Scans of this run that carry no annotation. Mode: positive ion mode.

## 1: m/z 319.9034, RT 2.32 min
strong (>30%): 290.1079
medium (5-30%): 161.9970 190.0059 272.0144 291.1064 299.9114 300.2245 301.1435 302.0980
weak (<5%): 156.1039 283.0462 288.8849 303.0665

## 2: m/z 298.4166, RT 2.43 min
strong (>30%): 280.1422
medium (5-30%): 180.0395 262.2121 279.3256 281.1097

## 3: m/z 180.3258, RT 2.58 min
strong (>30%): 160.0197
medium (5-30%): 147.9921 153.0070 160.8383 161.0745
weak (<5%): 120.0239 123.0362

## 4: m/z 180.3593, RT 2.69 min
strong (>30%): 153.0269 160.0401 161.0038
medium (5-30%): 119.9470 132.8655 148.0945 149.0179 158.9173 161.9720
weak (<5%): 147.9188 162.8028

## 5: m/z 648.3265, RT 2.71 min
strong (>30%): 391.9701 392.9201
medium (5-30%): 311.9518 321.9034 334.0308 334.9387 358.9445 360.8922 361.9435 362.9901 364.9915 488.9941 519.9661 601.8726 610.9932 629.9033
weak (<5%): 382.0670 389.9380

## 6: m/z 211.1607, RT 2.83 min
strong (>30%): 169.0167
medium (5-30%): 151.0272 166.8534 182.0531 183.0159 191.0665 193.0585
weak (<5%): 155.0778 192.0038

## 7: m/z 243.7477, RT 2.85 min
strong (>30%): 183.0480 211.0042
medium (5-30%): 169.0193 211.9844

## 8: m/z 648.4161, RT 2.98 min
strong (>30%): 391.9408
medium (5-30%): 281.8843 310.9487 333.9144 334.9801 361.9227 362.9567 364.9742 392.9500 393.8831 470.9695 519.9098
weak (<5%): 321.8970 389.9223 588.0278 628.9279 637.7621 639.0388

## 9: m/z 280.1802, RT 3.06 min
strong (>30%): 180.0439
medium (5-30%): 148.0217 153.0142 182.0509

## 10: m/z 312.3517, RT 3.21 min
strong (>30%): 145.0535 177.0495 188.0272
medium (5-30%): 117.0434 176.0410 178.0227
weak (<5%): 189.0275

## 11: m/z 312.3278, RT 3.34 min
strong (>30%): 145.0486 177.0248 188.0126
medium (5-30%): 167.0561 172.2151 175.0145 176.0360 191.0875 211.0702 266.1052 267.9093 275.0989 282.8057 282.9939 292.1348 293.0164 293.9455 295.0502

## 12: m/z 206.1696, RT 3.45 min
strong (>30%): 162.9590 186.9889
medium (5-30%): 144.9864 147.8659 149.1186 173.0054 175.8650 178.0832 189.0846 193.9592 203.8661

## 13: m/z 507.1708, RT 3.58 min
strong (>30%): 265.0247
medium (5-30%): 246.9958 266.0165

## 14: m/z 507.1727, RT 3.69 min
strong (>30%): 265.0292 336.1376 396.0913 488.0926 490.1396
medium (5-30%): 303.6838 416.0735 461.9425 471.1630 473.9827 475.1974 476.1776 477.2137 483.9409 484.8516 488.9772 489.2092 489.7682

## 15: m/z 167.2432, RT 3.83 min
strong (>30%): 107.0842 108.1158 126.9907 148.0844
medium (5-30%): 122.9580 138.0745

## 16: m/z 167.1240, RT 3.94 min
strong (>30%): 119.0828

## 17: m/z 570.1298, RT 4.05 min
strong (>30%): 507.9986 533.9850 551.9996
medium (5-30%): 463.0561 489.9874 506.0419 506.9865 508.9174 525.0603 534.9524 536.0192 550.0555 551.0303 552.9838 553.9615
weak (<5%): 464.0191 490.9531 551.4550

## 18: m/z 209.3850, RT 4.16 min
strong (>30%): 167.0296 189.1168
medium (5-30%): 123.1296 147.0372 149.0680 161.1127 165.1250
weak (<5%): 190.1469

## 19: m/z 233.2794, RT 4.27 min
strong (>30%): 148.9277 149.0568 190.2093 191.0373 197.1780 214.9825
medium (5-30%): 134.1153 139.0531 169.0204 176.0217 187.0843 187.9907 189.0281 201.9869 205.0754 213.1772 213.9281 215.9928

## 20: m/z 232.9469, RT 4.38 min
strong (>30%): 161.1908 173.1085 191.0352 202.1411 203.0799 213.0691 214.0082 215.0412
medium (5-30%): 115.1503 138.0451 139.0718 157.1572 171.0919 174.9761 179.8350 189.0300 189.9723 205.1143

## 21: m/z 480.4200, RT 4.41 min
strong (>30%): 461.2245 462.1129 463.0565
medium (5-30%): 255.0626 318.9622 390.0584 417.9411 419.0281 427.0639 432.9806 437.1560 444.1400 445.0691 446.1226 448.0894 460.0481 464.0320 469.4490

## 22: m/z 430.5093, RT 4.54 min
strong (>30%): 310.1273 372.0609 398.1546 399.1108 411.1049 412.0193 413.1259
medium (5-30%): 234.0987 267.1398 334.0889 369.9866 383.1506 385.0974 388.0272 400.0478 412.2819 414.1590 421.0712

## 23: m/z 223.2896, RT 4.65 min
strong (>30%): 119.0478 137.0733 162.9675 165.0485 203.0726 204.9843
medium (5-30%): 122.0219 136.0530 148.9021 161.0875 177.9933 181.9727 192.8749 196.1758 204.0807 206.1782 206.8508 212.8969

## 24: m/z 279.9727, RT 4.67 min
strong (>30%): 180.0077 261.0010
medium (5-30%): 153.0355 182.0570 234.9794 252.1329 260.0961 262.0579
weak (<5%): 120.0569 139.0250 181.0160 190.9424 193.0649 221.0734 247.0582 263.0928

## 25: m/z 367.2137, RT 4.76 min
strong (>30%): 316.9788 334.9707
medium (5-30%): 318.0424 335.9567 348.9987

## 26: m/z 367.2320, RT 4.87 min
strong (>30%): 317.0091 334.9723
medium (5-30%): 318.0144 335.9713 348.9721

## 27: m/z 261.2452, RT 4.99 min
strong (>30%): 159.1457 189.0021 214.9561 223.0714 230.0360 231.1899 232.0921 233.0549 236.0133 239.8968 240.9655 242.0868 243.0679 253.1156 257.9612
medium (5-30%): 136.0220 176.0980 236.8969

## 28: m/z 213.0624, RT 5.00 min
strong (>30%): 139.0343 163.0726 169.0435 195.0409
medium (5-30%): 167.0825

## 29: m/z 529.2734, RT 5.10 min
strong (>30%): 451.0270 493.0442 511.0252
medium (5-30%): 286.9713 319.0441 391.0108 391.9751 407.0169 418.9935 423.0559 449.0709 452.0341 452.9671 460.9925 461.9986 485.0517 494.0324 512.0546

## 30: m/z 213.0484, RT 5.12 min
strong (>30%): 138.9995 169.0458 195.0618
medium (5-30%): 163.0700 167.0589 170.1036
weak (<5%): 196.0852

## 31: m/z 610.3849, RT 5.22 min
strong (>30%): 551.9616 552.9476
medium (5-30%): 493.8860 494.9200 553.9264

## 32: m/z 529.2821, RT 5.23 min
strong (>30%): 318.9998 450.9758 470.9861 493.0326 510.1667 510.9565 511.1454 512.1073 513.1034
medium (5-30%): 402.9727 417.1455 418.9620 423.0769 430.1699 451.9867 455.9900 472.0547 494.0494

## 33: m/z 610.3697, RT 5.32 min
strong (>30%): 551.9613 552.9415 591.1157 592.1339 593.0135
medium (5-30%): 388.9764 448.2306 455.0888 493.9545 495.9827 512.0048 548.1766 551.0413 554.0947 573.0847 577.1985 593.3931 594.0676

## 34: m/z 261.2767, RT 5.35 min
strong (>30%): 219.0232 243.0553
medium (5-30%): 136.0428 185.1286 187.0374 190.9733 199.1205 201.1240 215.0668 217.0598 219.2101 229.0170 232.0101 233.1416 241.0242 241.2121 242.0195 244.0438

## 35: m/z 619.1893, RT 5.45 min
strong (>30%): 268.9838 320.1228 481.1115 513.0695 556.9901 600.9739 602.0021
medium (5-30%): 321.1014 357.0897 373.0742 482.2510 485.0781 514.0901 524.9371 557.9496 586.8759 599.8643 603.1111

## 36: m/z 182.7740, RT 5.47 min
strong (>30%): 111.1152 121.9280 135.0219 138.0216 140.0530 152.9876 163.0798

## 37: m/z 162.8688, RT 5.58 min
strong (>30%): 105.0900 119.0559
medium (5-30%): 107.0820 120.1532

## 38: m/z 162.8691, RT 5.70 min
strong (>30%): 119.0963
medium (5-30%): 105.0466 132.9709 139.9594 143.0262 148.8356

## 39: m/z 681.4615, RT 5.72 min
strong (>30%): 617.2964 618.2692 648.9635
medium (5-30%): 620.0818 646.8868 661.1800 662.1983 663.1506
weak (<5%): 309.0426 663.9675

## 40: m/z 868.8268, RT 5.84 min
strong (>30%): 722.4192 724.4810 850.5323 851.5327 866.4799
medium (5-30%): 378.3078 380.3446 396.3101 414.3276 560.3647 704.3525 705.4502 720.3089 721.4822 723.4615 776.4003 849.2365 852.5275

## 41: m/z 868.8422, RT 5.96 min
strong (>30%): 398.3733 706.4803 707.4085 722.4375 723.4140
medium (5-30%): 380.3131 399.3184 560.3827 708.3773 724.4125

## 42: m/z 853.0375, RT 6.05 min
strong (>30%): 706.4378 707.4022
medium (5-30%): 398.2707 399.3200 708.4294
weak (<5%): 400.2881 561.4376

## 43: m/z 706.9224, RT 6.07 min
strong (>30%): 398.3581 560.3377 561.3493
medium (5-30%): 367.3344 380.2064 399.2862 562.3229

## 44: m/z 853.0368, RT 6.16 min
strong (>30%): 706.4250 707.4051
medium (5-30%): 398.3325 399.3576 708.4493
weak (<5%): 380.2730

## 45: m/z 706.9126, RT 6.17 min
strong (>30%): 398.3185 560.3763 561.3516
medium (5-30%): 380.3741 399.3071 562.3712
weak (<5%): 543.9677

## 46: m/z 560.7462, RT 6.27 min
strong (>30%): 398.3003 542.9855
medium (5-30%): 366.2452 380.3048 399.2746 399.4138 472.9126 487.9609 497.1143 510.9789 526.9841 528.4576 529.0302 540.9321 541.1228 542.0657 543.4207 545.0018

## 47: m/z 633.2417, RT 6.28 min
strong (>30%): 589.2849 615.2674 616.2687
medium (5-30%): 473.0869 486.3045 543.3461 544.2832 561.2494 571.2769 572.2271 584.3014 587.3043 588.2800 590.2573 597.2352 598.2260 605.3026 614.2859

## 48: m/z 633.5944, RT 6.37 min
strong (>30%): 543.3055 589.2579 615.2777
medium (5-30%): 486.3000 544.3127 561.2644 571.3066 587.3295 588.3550 590.2760 597.2656 605.3397 606.2536 616.2819 617.1967
weak (<5%): 562.3195 572.3491 591.2341

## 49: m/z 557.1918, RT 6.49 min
strong (>30%): 525.0297 526.0121 538.9897 541.9888 542.9740
medium (5-30%): 527.0016 529.0151 540.0024 544.0292
weak (<5%): 497.0182 528.0391

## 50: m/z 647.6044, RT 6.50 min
strong (>30%): 603.3306 604.2957 629.2927
medium (5-30%): 472.2802 500.2484 557.3121 558.3090 575.3091 585.2874 601.3280 602.3824 605.2908 611.2915 619.2943 630.2880 631.3295
weak (<5%): 586.2762 628.2591

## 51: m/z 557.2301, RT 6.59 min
strong (>30%): 525.0068 525.9733 538.9924 541.9912 542.9964
medium (5-30%): 497.0560 526.9855 529.0011 529.9765 540.0222 544.0222
weak (<5%): 540.9977

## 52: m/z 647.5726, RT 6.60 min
strong (>30%): 603.2831 629.2961
medium (5-30%): 500.2187 557.2612 557.4163 558.3000 575.3372 585.2850 601.3246 602.2765 604.2588 611.3409 619.3528 630.2801 631.4030
weak (<5%): 472.2400

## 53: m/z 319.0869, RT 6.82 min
strong (>30%): 286.9765
medium (5-30%): 287.9645 304.9706

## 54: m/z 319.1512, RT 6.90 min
strong (>30%): 286.9742
medium (5-30%): 287.9860 305.0036

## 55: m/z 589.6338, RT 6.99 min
strong (>30%): 322.1184 393.2090
medium (5-30%): 181.1132 209.0893 268.1141 294.1016 323.1594 381.1971 394.1718
weak (<5%): 293.3667 476.3201

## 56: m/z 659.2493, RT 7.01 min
strong (>30%): 340.9610 617.2796 643.3208
medium (5-30%): 308.9307 341.9366 571.3439 589.3010 599.2622 615.3514 633.3732
weak (<5%): 514.3092 625.3382

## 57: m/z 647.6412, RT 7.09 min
strong (>30%): 603.2914 604.2556 629.3090
medium (5-30%): 500.3170 557.3508 558.3202 575.3446 585.2836 601.3046 605.2654 611.2776 619.3076 630.2729
weak (<5%): 576.3866 620.3413 631.2556

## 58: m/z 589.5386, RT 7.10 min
strong (>30%): 322.1371 393.1780
medium (5-30%): 181.1706 209.1034 268.1359 323.1550 381.2245 394.1859 476.2403
weak (<5%): 294.1149 382.2452

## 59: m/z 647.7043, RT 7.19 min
strong (>30%): 603.2946 604.2697 629.3221
medium (5-30%): 557.3191 558.3559 575.3458 585.3016 601.3278 605.3373 611.3236 619.3011 630.2738
weak (<5%): 500.2904 586.3246 631.3426

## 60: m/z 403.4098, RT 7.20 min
strong (>30%): 355.2070 367.2253 385.2048
medium (5-30%): 217.0913 223.2158 235.1883 241.1060 253.1177 255.1799 257.1410 309.1151 325.1941 337.1770 338.1882 349.2653 368.1794 373.2124 386.1737

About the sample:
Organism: Fungi
Mass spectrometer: amaZon X
Preparation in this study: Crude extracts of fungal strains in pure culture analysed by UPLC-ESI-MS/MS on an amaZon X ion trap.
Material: crude extract of pure fungal culture
Method: UPLC-ESI-MS/MS, amaZon X
Setting: root endosphere isolate
Study: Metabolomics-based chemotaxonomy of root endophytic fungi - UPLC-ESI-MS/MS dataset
